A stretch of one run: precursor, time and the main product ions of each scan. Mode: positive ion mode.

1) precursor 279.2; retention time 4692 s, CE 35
<pre>
149.1 [0.109]
163.1 [0.125]
165.1 [0.132]
173.1 [0.140]
181.1 [0.108]
195.0 [0.118]
204.8 [0.110]
209.2 [0.198]
243.2 [0.401]
261.2 [1.000]
</pre>

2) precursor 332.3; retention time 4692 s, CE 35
<pre>
166.2 [0.118]
183.9 [0.173]
191.2 [0.160]
196.7 [0.136]
261.3 [0.149]
283.3 [0.515]
301.1 [0.155]
311.5 [0.132]
315.0 [1.000]
317.1 [0.118]
</pre>

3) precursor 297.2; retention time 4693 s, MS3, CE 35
<pre>
261.3 [0.062]
279.2 [1.000]
</pre>

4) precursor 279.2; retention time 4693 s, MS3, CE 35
<pre>
137.0 [0.116]
149.0 [0.121]
163.1 [0.091]
165.1 [0.210]
177.1 [0.096]
181.1 [0.100]
195.0 [0.096]
233.3 [0.105]
243.2 [0.339]
261.3 [1.000]
</pre>

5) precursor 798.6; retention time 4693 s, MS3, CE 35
<pre>
780.8 [0.225]
791.1 [1.000]
</pre>

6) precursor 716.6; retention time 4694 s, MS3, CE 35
<pre>
267.0 [0.263]
668.1 [0.465]
677.0 [1.000]
</pre>

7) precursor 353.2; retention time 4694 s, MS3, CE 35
<pre>
223.1 [1.000]
240.9 [0.134]
335.4 [0.060]
</pre>

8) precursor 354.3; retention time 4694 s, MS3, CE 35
<pre>
223.1 [0.845]
224.2 [1.000]
240.9 [0.060]
242.0 [0.095]
336.2 [0.251]
</pre>

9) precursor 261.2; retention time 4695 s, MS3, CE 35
<pre>
137.0 [0.073]
159.2 [0.066]
160.8 [0.061]
163.2 [0.099]
187.1 [0.147]
201.1 [0.139]
215.2 [0.077]
217.3 [0.164]
233.3 [0.107]
243.3 [1.000]
</pre>

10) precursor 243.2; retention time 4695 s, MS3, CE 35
<pre>
130.9 [0.301]
133.1 [0.225]
135.0 [0.239]
145.2 [1.000]
147.1 [0.327]
159.1 [0.515]
161.1 [0.185]
173.0 [0.582]
187.2 [0.881]
201.3 [0.323]
</pre>

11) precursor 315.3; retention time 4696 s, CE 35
<pre>
279.2 [0.473]
297.1 [1.000]
</pre>

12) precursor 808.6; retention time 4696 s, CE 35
<pre>
650.4 [0.492]
690.5 [0.498]
754.6 [0.151]
772.5 [0.669]
790.5 [1.000]
</pre>

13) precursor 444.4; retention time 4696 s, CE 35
<pre>
145.0 [0.367]
184.9 [0.304]
247.3 [0.470]
265.3 [0.683]
283.3 [0.431]
297.4 [0.331]
311.2 [0.197]
367.3 [0.904]
385.2 [1.000]
426.5 [0.386]
</pre>

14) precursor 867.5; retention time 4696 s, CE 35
<pre>
473.1 [0.621]
635.8 [0.456]
683.7 [0.473]
749.6 [0.388]
766.5 [0.371]
767.6 [0.943]
793.7 [0.386]
801.8 [0.406]
848.7 [1.000]
849.5 [0.323]
</pre>

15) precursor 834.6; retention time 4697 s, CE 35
<pre>
676.3 [0.596]
677.5 [0.412]
716.5 [0.648]
717.6 [0.686]
780.4 [0.163]
781.7 [0.268]
798.6 [0.365]
799.6 [0.367]
816.5 [0.995]
817.5 [1.000]
</pre>

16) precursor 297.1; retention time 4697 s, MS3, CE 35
<pre>
261.4 [0.067]
279.2 [1.000]
</pre>

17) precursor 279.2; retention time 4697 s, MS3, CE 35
<pre>
132.9 [0.107]
147.1 [0.105]
151.1 [0.109]
163.1 [0.115]
165.1 [0.118]
173.0 [0.115]
209.0 [0.209]
233.2 [0.179]
243.2 [0.413]
261.2 [1.000]
</pre>

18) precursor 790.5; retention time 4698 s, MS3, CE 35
<pre>
324.4 [0.084]
404.2 [0.062]
486.9 [0.057]
648.5 [0.057]
690.6 [0.170]
744.4 [0.197]
772.5 [1.000]
</pre>

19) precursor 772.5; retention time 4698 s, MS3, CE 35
<pre>
390.5 [0.588]
653.2 [1.000]
</pre>

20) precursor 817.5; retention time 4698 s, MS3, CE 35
<pre>
598.6 [0.176]
717.7 [0.098]
780.9 [0.097]
798.4 [1.000]
799.6 [0.786]
</pre>

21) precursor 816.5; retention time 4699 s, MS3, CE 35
<pre>
480.3 [0.471]
534.2 [0.372]
598.4 [1.000]
799.0 [0.891]
</pre>

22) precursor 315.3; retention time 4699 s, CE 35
<pre>
187.0 [0.046]
279.2 [0.371]
297.1 [1.000]
</pre>

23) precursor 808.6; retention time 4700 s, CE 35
<pre>
650.5 [0.587]
690.5 [0.527]
754.4 [0.141]
772.6 [0.422]
790.0 [0.176]
790.6 [1.000]
</pre>

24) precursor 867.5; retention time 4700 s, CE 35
<pre>
537.2 [0.826]
684.6 [0.223]
769.2 [0.756]
794.8 [0.502]
801.8 [0.877]
813.5 [0.467]
821.5 [0.410]
831.9 [0.485]
848.6 [0.402]
849.6 [1.000]
</pre>

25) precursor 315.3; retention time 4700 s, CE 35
<pre>
280.3 [0.314]
298.3 [1.000]
</pre>

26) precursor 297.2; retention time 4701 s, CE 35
<pre>
279.2 [1.000]
</pre>

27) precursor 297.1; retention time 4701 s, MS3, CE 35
<pre>
279.3 [1.000]
</pre>

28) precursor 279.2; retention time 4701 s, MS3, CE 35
<pre>
95.1 [0.082]
97.0 [0.077]
112.8 [0.230]
133.0 [0.096]
137.1 [0.135]
165.1 [0.249]
173.2 [0.120]
233.1 [0.089]
243.3 [0.175]
261.3 [1.000]
</pre>

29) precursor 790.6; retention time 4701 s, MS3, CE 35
<pre>
426.6 [0.058]
672.3 [0.154]
690.6 [0.254]
754.3 [0.330]
772.4 [1.000]
773.1 [0.520]
</pre>

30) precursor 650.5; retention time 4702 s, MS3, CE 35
<pre>
184.4 [1.000]
</pre>

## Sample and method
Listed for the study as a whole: food metagenome, blank sample
Instrument: LTQ-FT (Thermo Fisher Scientific)
Run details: food: Pork hum; organism: food metagenome
Project: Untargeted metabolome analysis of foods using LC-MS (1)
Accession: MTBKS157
